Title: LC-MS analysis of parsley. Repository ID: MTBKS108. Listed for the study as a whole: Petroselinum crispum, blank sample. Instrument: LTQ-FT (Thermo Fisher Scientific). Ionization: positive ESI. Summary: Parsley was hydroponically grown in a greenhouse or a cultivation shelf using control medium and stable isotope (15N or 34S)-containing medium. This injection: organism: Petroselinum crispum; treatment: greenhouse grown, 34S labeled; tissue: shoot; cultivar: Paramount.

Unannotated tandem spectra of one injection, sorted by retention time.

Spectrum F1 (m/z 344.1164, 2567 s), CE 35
162.891 45
165.033 283
223.054 603
255.081 71
325.793 126
326.742 999

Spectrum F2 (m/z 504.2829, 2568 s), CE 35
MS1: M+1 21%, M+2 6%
146.979 28
190.984 29
235.013 31
278.968 23
411.069 45
424.248 43
425.060 59
453.029 999

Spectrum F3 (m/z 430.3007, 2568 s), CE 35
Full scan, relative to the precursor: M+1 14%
133.143 29
146.956 71
177.073 25
264.893 20
341.418 21
385.120 999
394.330 22
411.860 29

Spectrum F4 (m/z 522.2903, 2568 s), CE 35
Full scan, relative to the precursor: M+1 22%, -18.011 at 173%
412.965 20
429.385 20
430.291 36
431.205 156
504.218 354
505.225 999

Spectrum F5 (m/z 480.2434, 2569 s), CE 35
151.027 62
256.954 29
272.095 26
283.000 25
285.294 22
313.219 25
318.242 21
420.192 50
424.942 55
426.052 32
426.852 243
434.076 50
436.359 23
462.245 222
463.368 999

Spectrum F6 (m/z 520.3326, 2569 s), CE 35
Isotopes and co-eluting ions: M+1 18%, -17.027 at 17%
429.454 71
430.251 115
467.880 23
503.345 192
504.152 999

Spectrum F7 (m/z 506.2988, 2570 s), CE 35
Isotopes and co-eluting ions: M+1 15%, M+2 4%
146.988 24
191.019 36
234.984 33
278.863 22
411.069 59
424.277 22
452.979 999

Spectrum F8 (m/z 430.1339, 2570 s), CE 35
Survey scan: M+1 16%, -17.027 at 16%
132.891 51
138.008 26
147.008 84
174.905 26
191.052 35
212.005 44
220.782 28
249.167 35
253.034 36
259.123 24
263.134 96
267.133 75
275.012 26
287.138 26
290.969 50
297.048 64
322.833 37
325.340 127
364.235 55
367.185 94
384.299 68
385.143 999
395.341 22
402.385 32
411.247 286
412.508 168
413.247 35
416.748 22

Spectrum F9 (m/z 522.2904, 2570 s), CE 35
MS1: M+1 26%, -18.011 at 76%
430.219 50
431.327 143
504.223 254
505.310 999
513.127 21

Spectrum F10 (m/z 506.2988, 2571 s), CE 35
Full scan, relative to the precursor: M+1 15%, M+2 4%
146.923 23
190.996 22
411.177 24
412.094 53
453.406 334
454.111 999

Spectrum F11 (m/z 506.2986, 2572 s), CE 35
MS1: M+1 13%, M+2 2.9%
234.992 22
412.135 60
453.531 277
454.155 999

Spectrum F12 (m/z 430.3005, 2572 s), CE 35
133.088 26
147.052 64
177.047 50
221.113 22
230.980 59
249.007 66
297.211 33
341.302 27
376.782 29
385.219 999
394.972 35
412.187 27

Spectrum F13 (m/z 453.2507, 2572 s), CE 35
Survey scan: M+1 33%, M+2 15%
147.068 999
189.199 47
191.082 863
221.047 31
232.849 26
234.971 275
237.127 33
261.108 56
273.036 31
277.130 67
278.894 205
291.061 131
306.977 24
320.852 65
323.252 44
364.244 30
365.202 31
367.336 42
382.246 32
393.302 35
401.191 23
404.654 30
409.234 109
411.038 302
418.328 44
435.168 419
438.006 23
443.954 32

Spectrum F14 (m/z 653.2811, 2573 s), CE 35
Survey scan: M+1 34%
260.184 22
261.192 29
281.114 23
296.239 24
322.255 27
323.157 26
339.222 96
340.287 145
357.245 224
358.181 124
441.145 177
442.175 150
538.482 34
539.336 56
573.372 47
607.277 26
617.287 97
618.314 38
619.323 78
634.514 175
635.241 999
636.257 156

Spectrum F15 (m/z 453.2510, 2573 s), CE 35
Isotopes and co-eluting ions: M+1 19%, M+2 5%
144.977 70
147.009 999
165.115 35
187.047 21
190.989 660
233.096 31
235.153 271
273.231 23
278.996 134
289.950 32
291.102 146
303.246 29
322.964 27
324.882 20
367.141 30
408.749 30
409.388 29
410.406 30
411.105 185
417.369 50
435.334 239
443.895 39

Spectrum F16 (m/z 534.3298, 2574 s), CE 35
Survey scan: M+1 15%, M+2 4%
190.999 172
234.974 106
279.018 65
411.043 109
453.004 999
517.207 27

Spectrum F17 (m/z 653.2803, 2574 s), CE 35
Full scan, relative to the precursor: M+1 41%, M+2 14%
260.153 31
296.359 23
322.221 24
339.195 116
340.166 107
341.173 26
357.248 160
358.143 99
441.195 105
442.129 143
473.170 30
538.289 30
539.398 65
617.215 129
618.358 59
619.276 92
634.382 172
635.323 999
636.317 171

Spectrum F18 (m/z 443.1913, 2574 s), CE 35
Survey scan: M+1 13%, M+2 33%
176.897 212
195.241 188
206.981 125
263.262 224
272.984 163
279.275 333
292.011 262
297.952 189
303.147 139
314.131 276
326.690 293
337.102 169
369.112 192
369.812 230
376.374 142
382.223 157
383.368 445
387.202 133
397.346 287
399.074 461
407.241 367
415.461 130
416.447 151
425.193 999
426.503 416
427.407 207
428.279 181
434.046 252

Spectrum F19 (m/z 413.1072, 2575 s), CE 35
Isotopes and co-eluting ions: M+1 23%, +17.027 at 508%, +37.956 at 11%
117.110 132
206.929 74
225.839 180
233.218 76
240.944 40
251.082 53
268.335 36
287.040 159
298.188 137
305.163 149
311.210 61
329.208 45
334.651 177
342.168 162
349.234 176
350.970 142
355.342 36
357.753 129
363.270 64
367.444 43
383.197 167
385.348 205
394.442 81
395.281 999
398.299 104

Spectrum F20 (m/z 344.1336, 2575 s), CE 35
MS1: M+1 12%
121.840 121
158.865 56
181.901 217
184.035 67
217.974 74
223.140 965
232.032 70
235.912 68
252.211 108
255.181 40
270.206 50
271.233 150
273.962 44
279.927 83
281.316 37
284.209 167
287.151 49
296.053 71
299.362 174
300.289 222
311.200 60
314.240 41
315.365 342
320.915 59
325.377 999
326.289 684
327.320 89
330.328 65

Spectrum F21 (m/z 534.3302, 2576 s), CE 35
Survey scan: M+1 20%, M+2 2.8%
190.942 188
234.981 129
278.988 82
411.076 105
453.083 999

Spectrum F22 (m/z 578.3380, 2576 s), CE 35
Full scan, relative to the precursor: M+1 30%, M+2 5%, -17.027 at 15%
235.140 22
279.062 21
323.107 36
367.061 24
455.102 20
515.254 22
543.120 85
561.194 999

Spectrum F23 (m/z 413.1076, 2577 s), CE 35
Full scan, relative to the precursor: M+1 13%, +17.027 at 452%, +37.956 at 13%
149.008 498
180.029 484
187.166 352
218.087 578
240.802 528
249.242 347
250.053 528
263.262 407
268.101 528
269.157 999
290.036 255
308.084 562
318.098 665
322.927 352
339.126 754
356.940 546
365.157 892
369.796 436
383.450 908
384.680 904
395.288 548
398.973 407

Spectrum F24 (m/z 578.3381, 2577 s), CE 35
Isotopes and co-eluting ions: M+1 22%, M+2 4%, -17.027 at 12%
234.953 27
279.090 22
323.113 26
367.109 29
543.131 106
561.188 999

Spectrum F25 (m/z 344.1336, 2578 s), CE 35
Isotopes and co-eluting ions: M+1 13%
121.987 37
165.139 41
188.940 37
192.222 51
200.074 59
202.243 42
202.865 51
219.962 43
223.153 204
240.122 56
251.258 65
252.316 33
269.055 58
270.332 51
284.152 221
285.091 37
286.064 132
289.144 146
298.011 288
314.011 346
315.308 187
316.211 270
326.292 999
327.282 36
329.320 69
334.726 180
335.844 118

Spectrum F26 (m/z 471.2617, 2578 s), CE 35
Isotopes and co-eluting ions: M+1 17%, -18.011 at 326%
188.801 44
196.142 36
199.075 64
217.973 41
223.148 191
265.132 273
266.138 77
272.935 40
303.034 107
314.286 144
345.391 62
378.115 42
405.423 60
409.229 39
410.212 154
411.272 117
412.177 36
413.354 155
425.372 43
427.282 636
439.215 112
439.823 53
448.798 51
453.219 999
453.861 39
455.394 100
461.552 86
462.516 80

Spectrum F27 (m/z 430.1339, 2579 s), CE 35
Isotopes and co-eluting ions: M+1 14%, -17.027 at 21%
133.064 26
147.064 61
176.993 32
190.928 33
220.946 29
264.978 20
297.111 47
385.078 999
386.061 34

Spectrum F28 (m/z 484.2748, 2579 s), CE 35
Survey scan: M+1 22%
317.151 22
333.005 24
335.197 122
353.281 64
391.392 25
420.316 32
422.344 31
448.328 77
466.327 999
467.366 157

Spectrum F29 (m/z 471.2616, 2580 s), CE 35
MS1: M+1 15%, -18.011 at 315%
223.000 242
227.057 51
227.897 54
254.926 71
264.888 179
265.895 164
273.296 71
287.100 110
290.902 117
296.290 72
301.199 152
301.939 64
303.048 819
309.271 128
316.319 69
356.110 54
356.955 198
383.300 82
384.447 77
413.456 269
425.231 67
427.273 979
429.473 63
435.249 51
444.402 272
453.036 999
454.070 193
461.307 100

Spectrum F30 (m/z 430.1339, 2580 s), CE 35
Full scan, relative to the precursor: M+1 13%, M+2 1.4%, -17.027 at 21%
132.987 34
147.027 82
176.865 21
231.173 39
232.035 21
248.819 72
297.085 44
309.128 20
341.050 48
385.173 999
386.185 52
413.085 32
414.302 28

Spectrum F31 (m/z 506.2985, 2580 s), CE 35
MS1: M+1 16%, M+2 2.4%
236.939 26
281.040 23
413.094 74
453.157 47
454.485 270
455.172 999

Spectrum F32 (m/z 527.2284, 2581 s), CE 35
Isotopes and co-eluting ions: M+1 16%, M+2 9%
275.043 24
279.226 34
333.220 35
335.150 117
365.336 57
383.251 21
419.041 38
467.667 20
508.683 165
509.351 999
510.263 45
518.277 33

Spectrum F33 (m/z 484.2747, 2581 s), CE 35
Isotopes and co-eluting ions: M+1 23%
335.175 335
353.190 129
366.355 29
391.182 39
395.238 21
404.411 20
420.305 43
422.205 24
438.388 20
440.370 26
448.362 134
457.314 58
466.338 999
467.198 220

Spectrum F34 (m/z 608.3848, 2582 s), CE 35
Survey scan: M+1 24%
265.047 23
547.233 21
591.182 999

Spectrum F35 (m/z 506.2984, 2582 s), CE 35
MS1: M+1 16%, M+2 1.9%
412.938 56
453.130 40
455.029 999

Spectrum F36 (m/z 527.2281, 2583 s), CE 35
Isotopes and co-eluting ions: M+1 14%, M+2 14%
257.061 27
327.327 22
333.187 31
335.203 146
365.027 30
446.509 22
505.257 28
508.505 180
509.319 999

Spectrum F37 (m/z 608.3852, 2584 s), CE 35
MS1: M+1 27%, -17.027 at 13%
309.156 23
353.168 24
503.273 22
547.226 22
591.232 999

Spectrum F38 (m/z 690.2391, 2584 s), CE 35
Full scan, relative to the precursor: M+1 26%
246.122 40
252.208 57
270.108 999
271.180 107
288.234 237
313.177 23
366.165 26
379.148 50
384.208 130
402.223 172
420.195 654
439.212 31
457.253 61
475.044 26
540.213 321
558.273 348
672.303 54

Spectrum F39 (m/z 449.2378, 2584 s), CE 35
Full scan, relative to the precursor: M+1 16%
166.112 66
207.255 69
229.280 72
233.251 86
256.224 65
256.899 72
269.163 151
287.128 646
299.033 69
305.302 113
318.227 118
359.073 71
361.011 63
368.414 64
379.899 66
383.196 120
387.147 111
389.031 100
395.388 157
399.186 140
404.734 187
406.918 62
413.083 164
417.315 98
421.333 110
431.204 999
432.320 75
439.957 316

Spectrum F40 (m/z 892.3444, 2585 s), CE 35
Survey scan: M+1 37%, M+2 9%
313.075 86
422.007 151
446.225 279
460.250 115
497.331 222
576.308 122
607.690 378
608.385 307
642.330 248
643.137 194
644.437 84
649.170 183
654.093 134
712.390 84
727.068 124
729.904 125
731.465 414
745.255 261
751.395 151
752.382 279
760.332 389
761.017 247
803.175 272
805.318 163
825.496 578
856.442 303
857.789 696
874.405 999

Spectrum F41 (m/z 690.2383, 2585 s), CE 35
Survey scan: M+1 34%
246.203 31
252.186 38
270.088 999
271.181 120
288.115 277
313.152 27
366.260 29
379.108 57
384.190 158
402.270 168
420.192 657
439.120 23
457.136 59
475.179 29
540.238 305
558.253 347
672.377 54

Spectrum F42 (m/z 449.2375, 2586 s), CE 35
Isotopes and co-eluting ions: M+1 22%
183.160 116
214.221 57
232.952 195
241.170 58
251.170 154
269.121 177
270.168 75
276.296 69
280.936 61
287.095 462
296.810 53
303.151 88
311.048 91
316.078 70
317.147 63
333.102 55
363.147 68
365.199 85
377.408 110
384.070 55
389.072 101
403.067 116
413.213 310
417.279 144
421.208 61
431.240 999
432.415 120
440.201 134

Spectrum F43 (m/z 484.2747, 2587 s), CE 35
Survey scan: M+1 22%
245.058 25
275.009 80
305.015 28
317.230 43
333.211 134
335.082 846
336.218 68
353.250 209
391.236 139
439.435 22
441.136 42
449.164 26
457.370 26
467.253 999
468.131 159
475.885 111

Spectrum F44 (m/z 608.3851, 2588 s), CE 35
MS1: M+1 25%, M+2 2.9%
271.028 537
433.074 35
592.217 999

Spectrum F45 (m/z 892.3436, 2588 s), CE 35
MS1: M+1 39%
425.113 118
432.232 110
436.454 117
439.207 143
444.207 220
458.807 195
461.165 123
512.334 167
554.113 142
580.413 206
587.483 189
588.739 142
636.866 471
640.287 285
657.475 235
694.434 170
712.037 167
716.298 107
720.067 146
730.392 725
744.385 114
755.437 302
804.004 271
840.392 192
856.675 125
860.386 376
874.040 503
875.489 999

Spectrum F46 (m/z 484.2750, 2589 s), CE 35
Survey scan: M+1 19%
251.086 29
275.086 67
305.284 57
317.221 50
333.075 154
335.164 710
336.094 63
353.210 146
391.120 157
398.358 51
425.393 27
441.357 25
467.147 999
468.197 111
475.806 96

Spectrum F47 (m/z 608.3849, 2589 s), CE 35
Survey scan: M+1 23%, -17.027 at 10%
271.014 502
433.124 42
592.181 999

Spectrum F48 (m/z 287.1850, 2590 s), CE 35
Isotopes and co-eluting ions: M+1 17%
84.917 67
110.983 45
132.956 50
135.075 105
146.116 43
149.092 75
152.870 89
161.130 65
174.900 189
179.038 134
189.021 74
191.029 44
197.162 140
199.195 99
203.087 331
211.147 53
214.829 72
221.134 109
225.084 59
233.096 172
239.234 120
243.211 86
245.016 69
251.141 450
257.043 55
259.158 130
269.111 999
270.183 65

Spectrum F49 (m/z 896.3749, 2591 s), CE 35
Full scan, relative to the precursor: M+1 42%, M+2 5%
314.286 177
369.073 74
377.252 226
464.219 102
538.823 318
588.026 227
648.234 372
698.138 560
714.389 76
716.380 337
730.514 226
732.689 839
734.324 459
735.500 221
742.517 64
757.387 210
764.161 159
810.590 123
824.348 338
852.381 157
859.988 133
862.345 394
878.313 999
879.752 124

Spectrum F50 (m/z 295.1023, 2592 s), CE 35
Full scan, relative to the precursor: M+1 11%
114.964 225
133.156 178
144.956 249
147.037 71
151.003 99
152.866 116
175.058 123
177.110 135
186.972 79
193.194 66
202.180 108
207.134 63
212.987 73
217.234 171
233.204 59
235.250 66
241.069 166
248.921 133
251.160 66
252.062 104
252.943 73
259.294 150
263.014 63
267.052 232
277.048 999
278.210 67
280.182 155
286.160 120

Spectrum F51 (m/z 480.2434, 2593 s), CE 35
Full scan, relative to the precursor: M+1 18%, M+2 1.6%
196.250 25
269.252 24
305.296 46
309.183 24
319.165 43
326.100 23
376.170 32
411.831 28
421.057 23
423.008 32
435.207 45
445.319 47
446.151 21
453.257 129
463.192 999
464.153 56
